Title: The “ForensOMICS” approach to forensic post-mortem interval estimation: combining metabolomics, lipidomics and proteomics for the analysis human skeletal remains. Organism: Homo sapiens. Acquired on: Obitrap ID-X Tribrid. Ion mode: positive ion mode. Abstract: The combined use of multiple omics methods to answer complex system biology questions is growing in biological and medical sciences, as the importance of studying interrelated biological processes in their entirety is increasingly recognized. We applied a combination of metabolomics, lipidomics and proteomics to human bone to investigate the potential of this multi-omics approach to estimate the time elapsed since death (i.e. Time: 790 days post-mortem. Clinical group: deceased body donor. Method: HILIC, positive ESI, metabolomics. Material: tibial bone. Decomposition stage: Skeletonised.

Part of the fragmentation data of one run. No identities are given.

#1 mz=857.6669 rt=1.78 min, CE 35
m/z	Abundance (%)
116.9622	25.4
124.0316	24.6
133.0852	100.0
177.1113	37.0
235.9867	31.6
268.1172	30.7
284.0544	30.6
338.3116	33.9
521.4400	38.6
570.7900	47.9
606.9940	38.9
758.1833	40.1
760.1406	37.1
857.6661	84.7

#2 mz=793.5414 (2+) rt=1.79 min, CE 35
m/z	Abundance (%)
133.0852	19.8
173.4566	100.0
173.4663	77.6
189.1954	20.4
198.6200	21.5
199.3732	21.1
261.6265	21.4
325.0955	21.9
354.2562	21.5
457.6062	21.7
470.4655	23.2
542.0354	23.6
764.6534	26.2
1283.6567	25.9

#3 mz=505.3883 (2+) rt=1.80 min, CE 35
m/z	Abundance (%)
133.0853	100.0
173.4612	31.2
177.1113	49.9
199.1246	17.9
221.1376	27.8
243.1506	13.5
265.1641	9.7
341.3409	10.4
362.2216	37.9
459.2783	11.5
503.3047	12.7
547.3312	14.5
591.3570	11.7
635.3820	14.8

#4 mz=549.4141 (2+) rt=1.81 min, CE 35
m/z	Abundance (%)
117.0904	9.7
133.0852	100.0
173.4580	28.4
177.1114	52.1
199.1242	14.1
221.1376	26.3
265.1639	9.7
341.3405	12.3
406.2475	23.7
591.3572	11.1
608.3839	9.7
635.3829	9.2
679.4078	9.2
696.4348	11.8

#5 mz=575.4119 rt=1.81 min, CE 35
m/z	Abundance (%)
73.0787	2.1
105.0693	6.1
135.9508	2.1
154.8583	2.0
175.8584	2.1
222.2119	2.4
277.8356	2.3
499.4120	2.6
575.4111	100.0

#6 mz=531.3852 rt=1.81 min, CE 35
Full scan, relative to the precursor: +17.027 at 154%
m/z	Abundance (%)
94.0297	4.1
133.1006	7.6
174.1431	4.1
245.1898	3.7
403.4736	4.1
531.3854	100.0

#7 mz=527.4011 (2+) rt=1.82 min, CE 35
m/z	Abundance (%)
133.0853	100.0
177.1114	55.9
199.1245	16.8
221.1376	37.2
384.2350	41.8
384.7369	13.9
510.4070	12.4
518.8882	11.9
547.3295	15.5
591.3566	15.1
635.3830	12.6
696.4340	15.0
816.6360	10.9
860.6646	12.4

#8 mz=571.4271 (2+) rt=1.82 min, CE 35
m/z	Abundance (%)
117.0903	12.2
133.0853	100.0
173.4630	25.4
177.1114	41.9
199.1243	10.5
221.1376	26.8
265.1639	9.6
341.3407	10.8
428.2610	16.1
554.4324	9.7
562.9144	12.9
563.4141	11.4
696.4352	11.2
784.4873	9.4

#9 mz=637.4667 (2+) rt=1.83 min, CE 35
m/z	Abundance (%)
117.0904	16.6
133.0853	100.0
134.0887	10.1
173.4639	19.9
177.1114	45.2
178.1147	11.1
221.1375	32.0
221.6393	9.0
341.3412	10.2
629.4551	21.5
629.9554	9.6
993.7451	9.4
1037.7717	11.5
1081.7975	8.6

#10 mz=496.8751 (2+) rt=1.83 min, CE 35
m/z	Abundance (%)
121.1007	12.6
133.0853	100.0
161.1319	13.7
173.4625	97.4
177.1113	65.3
197.1895	14.1
221.1373	24.2
241.2155	37.2
265.1628	13.1
283.1741	66.1
362.2213	16.0
431.5888	13.3
479.3589	17.1
479.3920	31.0

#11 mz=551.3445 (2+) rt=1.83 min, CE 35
m/z	Abundance (%)
105.0693	100.0
106.0727	7.7
133.0853	16.1
173.4626	22.4
177.1113	6.4
225.1268	6.7
251.1424	5.5
329.1891	3.8
535.4545	4.6
876.5277	4.1
963.5629	3.9
964.5667	4.8
980.5903	23.4
981.5920	16.0

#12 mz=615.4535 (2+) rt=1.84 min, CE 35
m/z	Abundance (%)
117.0903	13.2
133.0852	100.0
173.4572	25.3
173.4669	11.8
177.1113	41.4
199.1243	6.8
221.1372	14.6
243.1503	6.5
265.1638	6.1
309.1892	7.8
341.3403	6.1
353.2160	6.3
606.9398	9.1
740.4601	6.5

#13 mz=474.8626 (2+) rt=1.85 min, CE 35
m/z	Abundance (%)
133.0853	100.0
173.4558	39.0
173.4655	56.1
177.1115	40.9
221.1376	15.5
335.7661	11.5
347.7658	11.9
409.0046	11.6
468.6585	12.8
503.3037	15.6
547.3291	14.4
560.6221	12.6
640.4100	11.6
756.6985	13.2

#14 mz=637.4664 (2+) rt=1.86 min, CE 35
m/z	Abundance (%)
117.0904	14.9
133.0853	100.0
134.0887	19.9
177.1114	49.0
199.1244	9.8
221.1373	20.1
251.1421	14.3
329.1891	11.4
386.3711	10.4
630.4560	17.2
638.9727	14.9
1052.6315	28.1
1156.6940	47.5
1157.6982	14.8

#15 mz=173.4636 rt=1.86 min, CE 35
m/z	Abundance (%)
57.0695	100.0
92.9071	86.8
125.0908	80.7
125.9229	72.1
143.1701	77.9

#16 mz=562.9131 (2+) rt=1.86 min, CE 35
m/z	Abundance (%)
117.0904	18.6
133.0852	100.0
147.3547	16.1
147.3641	10.8
173.4560	10.1
173.4638	14.7
177.1112	65.9
199.1240	16.5
221.1372	32.2
243.1502	13.0
265.1639	10.1
359.2294	9.9
830.9125	11.6
1116.0349	10.6

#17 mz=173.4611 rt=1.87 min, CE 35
m/z	Abundance (%)
72.3816	51.5
75.6195	48.3
80.7182	48.1
83.7365	49.7
86.2692	47.3
92.3637	56.9
113.7489	51.6
139.0761	51.5
147.3464	83.7
147.3558	100.0
147.3676	67.6
147.5358	52.3
148.4687	47.5
173.4583	98.4

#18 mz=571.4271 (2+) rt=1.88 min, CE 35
m/z	Abundance (%)
117.0904	13.7
124.0801	6.8
133.0853	100.0
173.4563	6.7
173.4653	10.8
177.1114	38.2
199.1240	8.0
221.1375	21.9
229.6510	10.4
341.3405	8.1
428.2607	11.6
562.9139	10.0
652.4066	6.7
679.4116	6.9

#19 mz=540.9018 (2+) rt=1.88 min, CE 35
m/z	Abundance (%)
117.0904	13.9
133.0853	100.0
173.4639	31.6
177.1114	54.7
199.1237	7.8
221.1374	24.6
284.7000	8.0
327.2006	23.1
406.2474	11.7
503.3071	9.2
635.3835	12.6
679.4105	9.8
718.1924	9.2
1068.0854	8.4

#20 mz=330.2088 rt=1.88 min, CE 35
m/z	Abundance (%)
98.9837	100.0
109.8438	28.2
146.9990	27.9
160.0149	31.2
173.1202	29.9
300.9107	28.6

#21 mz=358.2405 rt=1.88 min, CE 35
m/z	Abundance (%)
64.0732	97.3
207.8263	97.5
277.7736	92.7
282.8090	91.7
347.4166	100.0

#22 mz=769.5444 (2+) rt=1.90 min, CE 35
m/z	Abundance (%)
133.0853	100.0
177.1114	56.2
199.1245	9.8
221.1376	27.6
229.6510	10.0
341.3408	15.5
353.2164	13.8
385.3671	13.2
761.0314	10.8
761.5328	22.3
769.5444	33.9
1004.6197	10.0
1212.8710	11.9
1213.8751	10.5

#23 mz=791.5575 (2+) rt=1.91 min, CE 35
m/z	Abundance (%)
133.0853	100.0
173.4555	10.5
173.4652	15.9
177.1114	51.9
199.1247	10.1
221.1375	26.5
309.1899	9.4
341.3406	13.2
353.2157	10.8
385.3672	9.0
783.5458	15.5
784.0469	16.0
1301.9226	11.2
1345.9514	10.1

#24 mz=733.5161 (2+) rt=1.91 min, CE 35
m/z	Abundance (%)
133.0853	100.0
173.4643	30.7
177.1114	47.0
221.1378	27.1
265.1636	11.4
313.3093	12.1
353.2166	9.4
357.3358	12.2
725.0032	10.5
725.5045	13.8
733.5201	16.7
960.5918	11.1
1140.8142	9.8
1184.8444	11.0

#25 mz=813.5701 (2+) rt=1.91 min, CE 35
m/z	Abundance (%)
173.4555	17.8
173.4651	29.9
177.1112	100.0
178.1146	17.1
221.1373	54.8
229.6505	21.2
309.1891	18.5
341.3406	29.6
342.3430	19.1
385.3664	18.1
805.5584	33.6
806.0588	27.9
1345.9573	19.3
1389.9803	19.6

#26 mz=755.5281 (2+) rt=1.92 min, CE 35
m/z	Abundance (%)
133.0853	100.0
172.6917	10.4
173.4602	93.7
177.1115	43.5
221.1370	14.5
221.5734	10.6
304.2001	10.3
343.2927	11.5
532.6482	10.9
747.5155	15.9
755.5305	23.0
899.5414	13.4
911.1517	11.3
1493.9011	13.9

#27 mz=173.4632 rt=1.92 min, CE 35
m/z	Abundance (%)
56.9112	67.4
57.0696	100.0
98.0910	73.6
128.8750	76.0

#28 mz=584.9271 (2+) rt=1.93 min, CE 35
m/z	Abundance (%)
117.0905	11.7
133.0852	100.0
173.4612	80.1
177.1113	39.1
199.1249	12.0
221.1375	26.6
328.2009	6.7
470.9956	6.5
547.3306	7.7
679.4073	8.3
696.4304	6.5
723.4391	7.4
740.4668	8.7
906.7747	6.3

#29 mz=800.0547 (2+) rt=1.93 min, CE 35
m/z	Abundance (%)
133.0853	100.0
177.1114	51.9
199.1247	11.6
221.1374	28.6
309.1902	10.7
313.3090	21.3
353.2168	12.1
357.3361	11.2
791.0403	20.1
791.5405	23.3
800.0558	71.3
1092.6719	10.6
1136.6965	11.0
1316.9105	12.8

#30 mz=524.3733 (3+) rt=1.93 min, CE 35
m/z	Abundance (%)
133.0853	100.0
173.4625	47.9
177.1114	60.6
199.1244	10.9
221.1375	47.4
229.6507	8.8
251.6637	10.1
265.1636	11.3
283.1743	11.8
313.3085	14.1
353.2164	9.7
357.3354	12.0
507.4247	17.7
591.3596	13.0

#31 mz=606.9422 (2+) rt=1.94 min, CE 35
m/z	Abundance (%)
117.0903	13.0
131.0694	6.4
133.0853	100.0
173.4598	22.6
177.1114	47.5
199.1244	18.2
221.1375	29.6
243.1507	10.2
309.1889	9.7
341.3399	10.3
679.4097	7.1
696.4368	6.9
872.5401	8.4
1036.7761	7.2

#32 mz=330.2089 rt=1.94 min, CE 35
m/z	Abundance (%)
70.1034	44.0
98.9837	100.0
120.9410	38.5
163.8110	36.1
186.2393	39.8
238.1389	37.6
268.3202	34.6
270.0890	42.9

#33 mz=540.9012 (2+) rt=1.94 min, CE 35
m/z	Abundance (%)
133.0852	100.0
147.3454	20.0
147.3560	30.0
147.3641	16.9
147.3755	19.3
173.4645	20.6
177.1114	46.4
221.1378	18.4
327.2000	44.7
447.1113	15.7
507.4662	15.0
636.6340	16.5
709.5563	17.8
926.5225	15.6

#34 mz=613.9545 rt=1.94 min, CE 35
m/z	Abundance (%)
89.0593	100.0
133.0853	77.1
255.7785	40.8
303.9489	33.1
308.7470	32.1
328.1466	42.0
400.8016	40.5
428.0930	35.9
454.7462	35.7
498.5315	36.8

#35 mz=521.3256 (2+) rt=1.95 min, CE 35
m/z	Abundance (%)
105.0693	100.0
106.0727	4.5
121.0640	7.9
133.0852	21.9
173.4577	20.7
173.4669	6.9
177.1113	9.8
221.1372	4.2
225.1267	6.7
269.1528	3.6
816.4901	5.2
903.5266	10.5
920.5528	31.1
921.5562	9.1

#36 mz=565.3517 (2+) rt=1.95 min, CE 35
m/z	Abundance (%)
106.0727	35.1
121.0641	25.0
133.0852	70.2
147.0800	19.6
173.4627	30.0
177.1113	21.5
221.1370	20.2
225.1267	29.9
373.2149	11.4
991.5840	17.1
992.5775	12.7
1008.6042	100.0
1009.6097	71.0
1010.6136	13.3

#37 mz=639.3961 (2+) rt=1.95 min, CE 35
m/z	Abundance (%)
117.0904	13.6
133.0853	100.0
134.0887	23.6
177.1115	39.5
178.1147	15.3
221.1378	19.4
222.1407	11.6
342.3441	8.2
630.4589	18.6
630.9603	8.2
995.7544	8.9
1039.7806	8.6
1083.8043	9.1
1156.6982	16.3

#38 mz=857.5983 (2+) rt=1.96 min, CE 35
m/z	Abundance (%)
173.4552	25.3
173.4648	54.5
177.1114	100.0
221.1375	50.8
229.6500	17.0
297.3153	17.5
341.3405	21.7
342.3434	20.9
385.3662	17.1
849.5838	52.2
850.0838	46.7
859.1021	25.5
1225.7474	18.5
1389.9786	18.8

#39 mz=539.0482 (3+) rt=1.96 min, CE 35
m/z	Abundance (%)
146.0928	12.9
173.4613	93.9
177.1113	100.0
199.1244	32.5
221.1374	60.1
229.6509	18.0
243.1506	23.9
251.6638	13.9
265.1633	24.6
309.1895	16.5
313.3087	23.7
341.7766	15.4
591.3585	14.9
696.4346	13.4

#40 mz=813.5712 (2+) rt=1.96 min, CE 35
m/z	Abundance (%)
147.3591	24.0
147.3675	17.4
147.3775	17.7
173.4632	17.1
177.1114	60.4
178.1147	15.3
199.1242	26.8
221.1377	26.4
341.3403	21.6
397.2432	15.6
806.0603	21.7
815.0736	100.0
1071.1511	15.7
1214.8864	16.5

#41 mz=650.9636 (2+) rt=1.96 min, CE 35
m/z	Abundance (%)
117.0903	13.0
133.0851	100.0
173.4578	32.7
173.4675	13.7
175.0953	7.5
177.1112	54.2
199.1239	12.8
221.1373	35.3
243.1506	10.4
341.3401	8.5
353.2169	9.9
397.2411	10.5
1080.7913	8.6
1239.8778	7.4

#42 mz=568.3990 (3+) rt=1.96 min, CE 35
m/z	Abundance (%)
155.0983	16.6
173.4547	21.4
173.4636	70.7
175.0956	15.8
177.1114	100.0
199.1244	32.4
221.1376	67.0
243.1506	21.4
265.1634	26.6
283.1742	16.5
309.1895	24.7
313.3089	16.2
357.3358	18.9
591.3605	15.8

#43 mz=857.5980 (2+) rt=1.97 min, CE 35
m/z	Abundance (%)
173.4585	100.0
175.0954	10.0
177.1114	24.7
221.1373	20.4
243.1506	9.3
265.1620	8.7
356.2923	9.1
385.3663	9.5
400.4032	8.9
550.0076	8.4
723.6960	8.4
850.5858	9.3
890.6040	8.0
1210.1920	9.1

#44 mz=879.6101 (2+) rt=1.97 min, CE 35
m/z	Abundance (%)
173.4550	28.8
173.4642	94.4
177.1114	100.0
199.1242	22.0
221.1367	33.8
309.1912	18.5
341.3398	25.7
342.3435	19.1
385.3664	20.9
525.3432	18.1
871.5961	26.8
872.0967	40.6
881.1107	24.9
1268.4354	18.3

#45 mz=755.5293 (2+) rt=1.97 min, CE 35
m/z	Abundance (%)
133.0853	100.0
173.4603	56.2
177.1113	36.6
199.1246	12.4
221.1375	24.8
313.3090	19.5
353.2154	12.1
357.3363	12.2
747.0148	10.8
747.5176	22.6
755.5293	36.7
1048.6331	10.3
1096.7971	10.7
1141.8153	12.2

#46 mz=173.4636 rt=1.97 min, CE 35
m/z	Abundance (%)
50.4485	8.4
50.6107	9.5
50.9191	9.5
60.1581	8.8
77.0473	9.6
80.3111	8.9
86.1424	8.5
91.5278	9.2
98.2483	11.1
132.3635	8.4
145.3973	9.5
146.7839	8.5
167.8949	10.5
173.4636	100.0

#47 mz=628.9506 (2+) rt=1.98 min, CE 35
m/z	Abundance (%)
133.0853	100.0
173.4565	49.8
173.4662	43.7
177.1114	55.2
199.1242	18.9
278.3159	14.0
284.5938	12.9
297.3143	12.5
783.7343	15.1
792.7936	13.0
851.3103	14.8
861.4123	13.5
1001.7053	13.2
1212.8779	39.0

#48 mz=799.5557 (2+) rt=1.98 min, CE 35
m/z	Abundance (%)
133.0853	100.0
173.4566	33.7
173.4661	25.5
177.1114	54.4
199.1245	13.1
221.1373	30.5
313.3091	20.0
357.3363	19.3
791.0375	16.8
791.5427	18.5
799.5535	39.8
1180.7155	9.8
1229.8674	10.1
1273.8950	9.7

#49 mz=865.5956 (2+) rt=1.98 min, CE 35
m/z	Abundance (%)
173.4540	14.4
173.4635	75.8
177.1113	33.1
221.1369	14.9
229.6508	8.4
313.3095	16.1
353.2158	9.2
357.3365	10.5
385.6467	8.4
465.7416	10.4
857.0731	13.0
865.5983	100.0
1180.7261	9.8
1596.5986	8.8

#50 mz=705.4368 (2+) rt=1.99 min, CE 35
m/z	Abundance (%)
133.0853	100.0
134.0886	26.4
147.3587	14.1
147.3696	11.4
173.4628	15.6
177.1113	41.1
199.1248	11.5
199.6261	16.2
221.1377	19.2
696.9968	22.6
921.5199	15.2
1173.8010	12.5
1288.7687	17.1
1289.7792	13.4

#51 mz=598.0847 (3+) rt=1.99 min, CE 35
m/z	Abundance (%)
173.4621	100.0
177.1115	85.1
199.1242	15.1
221.1378	54.3
243.1502	23.0
265.1636	19.5
270.8395	20.8
283.1752	13.8
313.3104	16.5
357.3340	14.3
473.3434	37.3
964.7172	13.3
990.1556	12.6
1602.7488	11.8

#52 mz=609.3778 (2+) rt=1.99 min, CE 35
m/z	Abundance (%)
121.0641	22.0
133.0853	100.0
147.0797	22.2
173.4614	58.1
177.1114	47.0
221.1374	29.4
225.1267	40.1
373.2153	14.6
565.5649	14.1
593.4597	16.2
993.5999	15.8
1096.6571	15.5
1097.6619	99.4
1098.6666	40.4

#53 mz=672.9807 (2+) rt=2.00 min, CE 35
m/z	Abundance (%)
129.5483	8.2
133.0853	56.5
173.4605	100.0
177.1114	23.7
221.1373	19.9
305.4359	12.0
326.7509	9.2
386.1483	8.1
401.1847	11.0
429.2202	11.7
513.0089	9.3
717.0691	12.2
1300.9219	89.5
1301.9274	26.1

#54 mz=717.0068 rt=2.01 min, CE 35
m/z	Abundance (%)
83.0858	5.0
85.1013	17.1
87.0442	29.5
89.0599	100.0
97.1011	6.0
117.0913	12.2
131.0703	7.0
133.0863	68.1
159.1016	5.2
177.1127	31.6
221.1390	6.8
265.1656	6.1
465.9579	5.3
535.7650	5.1

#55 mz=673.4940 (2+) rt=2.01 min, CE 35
m/z	Abundance (%)
131.0693	9.7
133.0852	53.8
173.4607	100.0
177.1111	25.1
221.1374	20.1
225.1270	14.6
230.2976	9.9
238.5338	10.2
292.3804	10.5
707.9564	10.2
916.5697	10.1
1162.8589	11.4
1302.9275	35.9
1303.9301	19.3

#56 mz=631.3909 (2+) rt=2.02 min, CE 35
m/z	Abundance (%)
117.0904	12.1
121.0643	18.7
133.0853	100.0
147.0799	16.8
173.4554	27.8
173.4650	46.6
177.1114	32.1
199.6260	12.5
221.1378	18.1
225.1266	38.1
226.1297	13.7
571.8487	12.1
1141.6876	68.1
1142.6898	31.3

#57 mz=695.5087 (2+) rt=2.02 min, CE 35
m/z	Abundance (%)
133.0853	84.9
134.0883	11.3
173.4599	100.0
177.1114	27.0
199.1954	10.2
233.0565	9.7
283.2615	13.5
443.0663	9.6
568.8508	13.3
607.9706	9.9
777.0032	9.9
1272.7643	16.0
1346.9535	41.0
1347.9619	28.4

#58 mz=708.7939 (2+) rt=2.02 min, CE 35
m/z	Abundance (%)
147.3531	5.8
147.3637	6.2
173.4613	8.7
383.1396	13.4
439.2021	31.0
439.2348	5.3
495.2643	70.6
551.3264	62.2
607.3885	61.0
608.3910	4.4
628.4950	6.2
663.4512	100.0
664.4543	11.3
1129.2557	4.4

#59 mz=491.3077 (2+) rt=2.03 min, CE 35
m/z	Abundance (%)
105.0693	100.0
106.0727	19.6
121.0642	21.2
133.0853	25.3
147.3463	9.7
147.3556	10.6
165.0902	7.8
173.4625	13.8
334.8067	11.0
361.7949	11.2
445.5362	7.7
469.8003	14.1
862.5229	26.8
967.1630	7.6

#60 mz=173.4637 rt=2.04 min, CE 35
m/z	Abundance (%)
89.0110	83.8
131.1273	91.8
134.9985	86.7
145.9973	100.0
